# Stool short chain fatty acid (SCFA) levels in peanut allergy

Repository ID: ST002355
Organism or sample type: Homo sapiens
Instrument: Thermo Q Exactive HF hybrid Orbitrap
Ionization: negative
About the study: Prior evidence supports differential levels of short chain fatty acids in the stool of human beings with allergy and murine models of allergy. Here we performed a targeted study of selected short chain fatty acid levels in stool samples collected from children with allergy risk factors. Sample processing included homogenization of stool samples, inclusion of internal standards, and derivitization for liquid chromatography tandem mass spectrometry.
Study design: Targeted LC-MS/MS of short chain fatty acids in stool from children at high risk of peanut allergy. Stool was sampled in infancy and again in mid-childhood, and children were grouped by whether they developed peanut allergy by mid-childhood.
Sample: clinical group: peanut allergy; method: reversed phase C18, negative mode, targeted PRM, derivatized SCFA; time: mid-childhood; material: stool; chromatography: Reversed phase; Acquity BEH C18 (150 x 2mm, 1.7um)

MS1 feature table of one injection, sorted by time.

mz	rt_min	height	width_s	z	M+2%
411.893	4.10	2.1e4	30	-	-
346.867	4.10	1.6e4	8	-	-
164.896	4.10	1.5e4	3	-	-
447.826	4.10	1.5e4	3	-	-
426.806	4.10	1.5e4	22	-	-
387.833	4.10	1.5e4	5	-	-
326.879	4.10	1.4e4	57	-	-
281.914	4.10	1.4e4	8	-	-
274.858	4.10	1.4e4	5	-	-
199.920	4.10	1.3e4	5	-	-
388.858	4.10	1.3e4	9	-	-
240.858	4.10	1.3e4	1	-	-
153.867	4.11	2.6e4	6	-	-
357.857	4.11	1.8e4	11	-	-
269.906	4.11	1.6e4	24	-	-
174.867	4.11	1.2e4	4	-	-
246.895	4.11	1.1e4	2	-	-
169.906	4.11	1.6e4	11	-	-
239.896	4.11	1.4e4	25	-	-
189.920	4.11	1.3e4	5	-	-
180.912	4.11	1.0e4	2	-	-
169.050	4.11	9.9e3	4	-	-
366.869	4.12	2.2e4	10	-	-
325.906	4.12	2.2e4	13	-	-
291.865	4.12	2.0e4	28	-	-
337.889	4.12	2.0e4	27	-	-
367.815	4.12	1.9e4	8	-	-
181.931	4.12	1.8e4	17	-	-
484.834	4.12	1.3e4	2	-	-
189.087	4.12	1.6e4	4	-	-
287.916	4.12	1.3e4	3	-	-
329.907	4.12	1.2e4	4	-	-
255.861	4.12	1.2e4	14	-	-
216.870	4.12	1.0e4	4	-	-
392.846	4.13	2.4e4	17	-	-
307.890	4.13	2.4e4	26	-	-
325.862	4.13	2.3e4	16	-	-
211.830	4.13	2.3e4	16	-	-
392.869	4.13	2.2e4	22	-	-
403.878	4.13	2.2e4	27	-	-
299.990	4.13	2.0e4	5	-	-
279.954	4.13	1.9e4	30	-	-
235.989	4.13	1.8e4	3	-	-
411.854	4.13	1.7e4	23	-	-
272.880	4.13	1.2e4	50	-	-
238.889	4.13	1.1e4	2	-	-
410.812	4.13	2.6e4	18	-	-
195.906	4.13	1.6e4	24	-	-
389.891	4.13	1.6e4	26	-	-
295.881	4.14	1.5e4	51	-	-
221.842	4.14	1.4e4	21	-	-
244.947	4.14	1.1e4	4	-	-
167.836	4.14	2.7e4	38	-	-
321.942	4.14	1.7e4	17	-	-
359.852	4.14	1.5e4	25	-	-
323.900	4.14	1.5e4	22	-	-
281.854	4.14	1.4e4	9	-	-
233.999	4.14	1.1e4	2	-	-
301.918	4.15	2.8e4	51	-	-
443.865	4.15	2.6e4	60	-	-
321.903	4.15	2.5e4	47	-	-
369.860	4.15	1.7e4	21	-	-
200.940	4.15	1.3e4	69	-	-
196.945	4.15	1.3e4	4	-	-
406.818	4.15	1.1e4	2	-	-
238.870	4.15	1.1e4	6	-	-
264.913	4.15	1.1e4	2	-	-
239.128	4.15	9.4e3	2	-	-
237.897	4.15	2.5e4	2	-	-
282.949	4.15	1.7e4	23	-	-
308.890	4.16	1.4e4	11	-	-
226.900	4.16	1.3e4	7	-	-
299.850	4.16	2.2e4	29	-	-
186.113	4.16	1.4e4	42	-	-
414.789	4.16	1.3e4	4	-	-
387.875	4.16	1.0e4	3	-	-
160.911	4.16	1.7e4	24	-	-
417.924	4.16	9.3e3	1	-	-
437.848	4.17	1.5e4	32	-	-
228.960	4.17	1.4e4	51	-	-
365.849	4.17	1.1e4	8	-	-
215.092	4.17	1.1e4	3	-	-
231.863	4.18	2.6e4	28	-	-
237.897	4.18	2.1e4	5	-	-
206.839	4.18	1.5e4	19	-	-
171.940	4.18	1.5e4	56	-	-
278.853	4.18	1.3e4	9	-	-
282.953	4.18	1.3e4	43	-	-
161.849	4.18	1.2e4	2	-	-
267.887	4.18	2.1e4	26	-	-
159.964	4.18	1.9e4	25	-	-
287.905	4.18	1.8e4	24	-	-
249.918	4.18	1.5e4	28	-	-
418.845	4.18	1.5e4	8	-	-
333.877	4.18	1.5e4	11	-	-
282.880	4.18	1.4e4	20	-	-
433.836	4.18	1.3e4	41	-	-
223.901	4.19	2.1e4	8	-	-
341.905	4.19	1.5e4	11	-	-
273.923	4.19	1.4e4	30	-	-
247.884	4.19	1.3e4	24	-	-
189.920	4.19	1.2e4	4	-	-
383.851	4.19	2.4e4	23	-	-
177.905	4.19	1.1e4	6	-	-
202.960	4.19	1.1e4	4	-	-
240.858	4.19	1.1e4	2	-	-
319.983	4.19	9.2e3	3	-	-
222.885	4.20	2.5e4	170	-	-
291.874	4.20	2.1e4	27	-	-
255.033	4.20	2.0e4	45	-	-
377.857	4.20	1.7e4	31	-	-
231.853	4.20	1.6e4	18	-	-
265.927	4.20	1.5e4	69	-	-
216.889	4.20	1.3e4	48	-	-
284.916	4.20	1.2e4	31	-	-
288.953	4.20	1.1e4	4	-	-
268.920	4.20	1.1e4	3	-	-
429.859	4.20	2.5e4	51	-	-
159.101	4.20	1.3e4	6	-	-
218.970	4.20	1.2e4	5	-	-
327.859	4.20	1.1e4	5	-	-
213.896	4.20	9.7e3	5	-	-
171.026	4.20	1.8e4	55	-	-
208.836	4.20	1.7e4	16	-	-
207.983	4.20	1.2e4	3	-	-
423.842	4.20	1.0e4	3	-	-
223.901	4.21	2.3e4	2	-	-
163.846	4.21	1.3e4	4	-	-
236.877	4.21	1.2e4	3	-	-
380.845	4.21	9.2e3	4	-	-
399.919	4.21	2.0e4	39	-	-
231.871	4.21	1.2e4	7	-	-
219.930	4.21	1.0e4	3	-	-
226.069	4.21	9.1e3	2	-	-
201.076	4.21	8.5e3	3	-	-
306.858	4.23	1.6e4	17	-	-
186.938	4.23	1.4e4	61	-	-
384.893	4.23	1.3e4	2	-	-
220.923	4.23	1.1e4	5	-	-
161.849	4.23	1.1e4	8	-	-
345.901	4.23	1.6e4	39	-	-
268.868	4.24	9.8e3	2	-	-
174.001	4.24	1.2e4	71	-	-
183.026	4.25	1.8e4	49	-	-
200.985	4.25	1.7e4	91	-	-
393.849	4.25	1.2e4	8	-	-
267.923	4.25	1.1e4	2	-	-
359.862	4.25	1.1e4	3	-	-
236.912	4.25	9.9e3	2	-	-
223.901	4.25	2.1e4	2	-	-
237.897	4.25	1.8e4	2	-	-
185.042	4.25	1.5e4	43	-	-
216.909	4.25	1.5e4	43	-	-
207.984	4.25	1.1e4	6	-	-
292.870	4.26	1.7e4	62	-	-
250.915	4.26	9.5e3	5	-	-
387.875	4.26	9.2e3	5	-	-
212.886	4.26	1.3e4	54	-	-
180.929	4.26	1.3e4	17	-	-
417.925	4.26	1.2e4	5	-	-
159.084	4.26	1.1e4	12	-	-
373.905	4.26	9.8e3	6	-	-
305.917	4.27	1.5e4	53	-	-
159.101	4.27	1.1e4	45	-	-
345.864	4.28	1.5e4	35	-	-
365.849	4.28	1.0e4	2	-	-
355.855	4.28	1.4e4	12	-	-
240.126	4.28	1.3e4	8	-	-
171.831	4.28	8.9e3	3	-	-
175.060	4.29	1.2e4	14	-	-
226.899	4.29	1.1e4	2	-	-
216.012	4.29	9.9e3	3	-	-
208.982	4.29	9.7e3	7	-	-
327.973	4.29	2.6e4	33	-	-
388.891	4.29	2.1e4	58	-	-
223.901	4.29	2.0e4	3	-	-
351.901	4.29	1.7e4	30	-	-
166.942	4.29	1.4e4	32	-	-
214.144	4.29	1.2e4	8	-	-
254.880	4.29	1.2e4	5	-	-
363.869	4.29	2.3e4	45	-	-
268.920	4.29	1.3e4	12	-	-
186.911	4.29	1.1e4	37	-	-
265.030	4.30	2.2e4	43	-	-
340.877	4.30	1.2e4	15	-	-
423.842	4.30	1.1e4	39	-	-
226.069	4.30	1.1e4	3	-	-
187.910	4.30	1.0e4	2	-	-
261.919	4.30	9.4e3	3	-	-
379.839	4.30	8.1e3	3	-	-
237.897	4.30	1.5e4	6	-	-
355.893	4.30	1.3e4	8	-	-
320.890	4.30	1.2e4	10	-	-
310.887	4.30	9.6e3	3	-	-
264.913	4.30	9.6e3	2	-	-
470.885	4.30	9.5e3	6	-	-
168.945	4.30	9.3e3	1	-	-
199.002	4.30	8.5e3	2	-	-
333.838	4.30	8.4e3	3	-	-
168.835	4.31	1.1e4	4	-	-
174.996	4.31	1.6e4	12	-	-
198.884	4.32	1.1e4	6	-	-
393.849	4.32	1.1e4	2	-	-
388.873	4.32	8.2e3	2	-	-
219.930	4.33	9.8e3	2	-	-
214.883	4.33	8.9e3	3	-	-
244.888	4.33	2.2e4	71	-	-
223.091	4.33	1.1e4	9	-	-
229.937	4.33	9.2e3	3	-	-
358.861	4.33	1.5e4	42	-	-
185.081	4.33	1.2e4	3	-	-
152.882	4.33	8.6e3	4	-	-
290.903	4.34	2.2e4	81	-	-
299.841	4.34	1.6e4	30	-	-
284.886	4.34	1.6e4	68	-	-
243.956	4.34	1.1e4	2	-	-
281.854	4.34	1.1e4	23	-	-
333.915	4.34	9.9e3	2	-	-
236.887	4.34	8.2e3	2	-	-
342.947	4.34	7.5e3	2	-	-
254.905	4.34	1.1e4	2	-	-
247.890	4.34	1.0e4	7	-	-
384.875	4.34	9.9e3	2	-	-
460.856	4.34	9.7e3	13	-	-
237.887	4.34	8.8e3	4	-	-
316.887	4.35	2.2e4	103	-	-
177.905	4.35	1.5e4	16	-	-
226.900	4.35	1.4e4	6	-	-
168.947	4.35	1.1e4	3	-	-
193.926	4.35	1.0e4	5	-	-
319.889	4.35	9.5e3	8	-	-
417.924	4.35	9.3e3	1	-	-
249.934	4.35	2.1e4	55	-	-
320.903	4.35	2.0e4	63	-	-
214.107	4.35	9.7e3	4	-	-
312.875	4.35	8.7e3	2	-	-
286.912	4.36	1.4e4	7	-	-
445.831	4.36	1.1e4	4	-	-
387.875	4.36	1.1e4	4	-	-
288.914	4.36	1.1e4	4	-	-
365.849	4.36	1.1e4	5	-	-
161.849	4.36	9.0e3	2	-	-
362.902	4.37	1.7e4	33	-	-
164.894	4.37	1.2e4	13	-	-
250.915	4.37	1.1e4	15	-	-
214.883	4.37	1.0e4	1	-	-
236.912	4.37	1.0e4	13	-	-
198.078	4.37	9.8e3	3	-	-
218.895	4.37	7.8e3	2	-	-
215.067	4.37	7.7e3	2	-	-
204.966	4.37	1.2e4	33	-	-
218.970	4.37	1.1e4	15	-	-
355.893	4.37	8.9e3	10	-	-
155.873	4.38	1.1e4	5	-	-
168.948	4.38	8.9e3	2	-	-
414.789	4.38	7.6e3	2	-	-
285.170	4.38	1.5e4	2	-	-
356.924	4.38	1.2e4	7	-	-
237.897	4.38	1.2e4	5	-	-
220.923	4.38	1.0e4	9	-	-
169.944	4.38	9.3e3	1	-	-
151.039	4.38	9.3e3	3	-	-
207.984	4.38	8.9e3	1	-	-
308.890	4.38	7.7e3	3	-	-
169.906	4.39	9.8e3	3	-	-
445.854	4.39	9.3e3	2	-	-
189.029	4.39	8.5e3	3	-	-
310.887	4.39	8.0e3	3	-	-
196.946	4.39	1.7e4	93	-	-
231.871	4.39	1.2e4	19	-	-
201.801	4.39	7.9e3	3	-	-
292.986	4.40	1.4e4	56	-	-
202.960	4.41	1.2e4	14	-	-
222.919	4.41	1.0e4	5	-	-
255.861	4.41	8.9e3	3	-	-
385.879	4.41	8.7e3	2	-	-
187.013	4.41	1.7e4	38	-	-
214.883	4.41	1.1e4	8	-	-
168.835	4.41	1.0e4	8	-	-
226.899	4.41	8.7e3	1	-	-
254.905	4.41	8.5e3	2	-	-
261.919	4.41	7.8e3	2	-	-
193.931	4.42	1.3e4	6	-	-
171.831	4.42	1.0e4	2	-	-
226.898	4.42	9.1e3	3	-	-
161.849	4.42	8.5e3	3	-	-
430.861	4.42	8.4e3	5	-	-
269.845	4.42	8.2e3	3	-	-
327.859	4.43	1.0e4	9	-	-
162.907	4.43	8.9e3	5	-	-
393.849	4.43	8.8e3	4	-	-
360.857	4.43	1.2e4	54	-	-
306.877	4.43	1.0e4	24	-	-
349.842	4.43	7.3e3	2	-	-
264.928	4.44	1.6e4	66	-	-
168.945	4.44	9.0e3	5	-	-
224.902	4.44	8.7e3	2	-	-
256.895	4.44	1.9e4	83	-	-
384.893	4.45	1.1e4	88	-	-
384.875	4.45	1.1e4	5	-	-
207.984	4.45	9.2e3	9	-	-
239.935	4.45	8.0e3	2	-	-
187.860	4.45	7.3e3	2	-	-
355.855	4.45	1.3e4	24	-	-
379.921	4.45	1.1e4	9	-	-
417.925	4.45	1.0e4	5	-	-
187.060	4.45	1.0e4	2	-	-
214.107	4.45	1.1e4	1	-	-
165.893	4.45	9.4e3	3	-	-
176.816	4.45	8.0e3	7	-	-
445.831	4.45	7.9e3	2	-	-
371.850	4.45	7.9e3	3	-	-
341.905	4.46	1.1e4	28	-	-
178.878	4.46	8.6e3	7	-	-
333.897	4.46	6.9e3	3	-	-
180.930	4.47	1.3e4	4	-	-
154.945	4.47	1.7e4	17	-	-
174.914	4.47	1.4e4	4	-	-
235.861	4.47	1.2e4	5	-	-
282.880	4.47	1.1e4	16	-	-
193.931	4.47	7.9e3	6	-	-
312.858	4.47	7.4e3	2	-	-
226.900	4.48	1.1e4	6	-	-
312.875	4.48	9.2e3	3	-	-
150.885	4.48	8.1e3	2	-	-
169.050	4.49	1.2e4	93	-	-
223.091	4.49	9.7e3	2	-	-
201.076	4.49	9.5e3	8	-	-
151.039	4.49	9.0e3	6	-	-
288.914	4.50	9.8e3	5	-	-
320.890	4.50	8.1e3	3	-	-
224.912	4.50	2.0e4	72	-	-
289.023	4.50	1.6e4	3	-	-
237.897	4.50	1.2e4	54	-	-
187.888	4.50	1.1e4	33	-	-
225.007	4.50	1.1e4	3	-	-
266.994	4.50	1.0e4	5	-	-
168.947	4.50	8.2e3	6	-	-
278.937	4.50	8.1e3	2	-	-
308.911	4.50	8.1e3	3	-	-
259.013	4.51	1.4e4	42	-	-
267.923	4.51	1.2e4	50	-	-
242.899	4.51	9.7e3	1	-	-
385.879	4.51	8.8e3	4	-	-
171.019	4.51	8.5e3	2	-	-
286.912	4.51	8.1e3	1	-	-
214.970	4.51	7.9e3	2	-	-
273.098	4.51	8.5e3	2	-	-
152.882	4.51	7.9e3	4	-	-
348.859	4.51	7.3e3	2	-	-
239.934	4.52	8.2e3	3	-	-
227.053	4.52	7.9e3	2	-	-
220.923	4.52	1.1e4	7	-	-
175.060	4.52	9.6e3	27	-	-
159.084	4.52	9.1e3	22	-	-
180.929	4.53	1.4e4	11	-	-
273.884	4.53	9.1e3	4	-	-
312.885	4.53	8.3e3	4	-	-
391.896	4.53	8.3e3	4	-	-
178.878	4.53	7.3e3	5	-	-
251.863	4.53	7.1e3	2	-	-
464.869	4.53	9.9e3	37	-	-
243.917	4.53	8.8e3	2	-	-
161.893	4.53	8.5e3	3	-	-
240.886	4.53	7.7e3	4	-	-
384.862	4.53	7.5e3	2	-	-
159.981	4.53	7.4e3	2	-	-
314.924	4.53	7.4e3	3	-	-
365.849	4.53	9.7e3	6	-	-
342.947	4.53	9.2e3	11	-	-
387.875	4.53	8.9e3	12	-	-
213.887	4.53	7.9e3	3	-	-
333.018	4.53	7.2e3	2	-	-
456.878	4.53	6.7e3	4	-	-
168.919	4.54	1.1e4	6	-	-
247.890	4.54	1.0e4	26	-	-
286.912	4.54	9.6e3	1	-	-
269.906	4.54	8.3e3	4	-	-
268.920	4.54	1.1e4	26	-	-
445.854	4.54	7.7e3	3	-	-
164.894	4.54	7.4e3	4	-	-
223.902	4.55	2.0e4	30	-	-
293.061	4.55	1.6e4	3	-	-
348.859	4.55	7.9e3	2	-	-
218.970	4.55	7.9e3	2	-	-
237.924	4.55	7.0e3	4	-	-
463.896	4.56	9.0e3	5	-	-
333.838	4.56	7.8e3	2	-	-
152.882	4.56	7.2e3	4	-	-
226.899	4.56	1.1e4	9	-	-
259.909	4.56	1.0e4	5	-	-
244.154	4.56	1.0e4	3	-	-
213.037	4.57	9.7e3	4	-	-
198.922	4.57	6.5e3	3	-	-
174.914	4.57	1.9e4	9	-	-
171.831	4.57	8.6e3	3	-	-
320.890	4.57	8.5e3	3	-	-
207.877	4.57	8.4e3	7	-	-
172.829	4.57	7.2e3	3	-	-
164.835	4.58	1.1e4	49	-	-
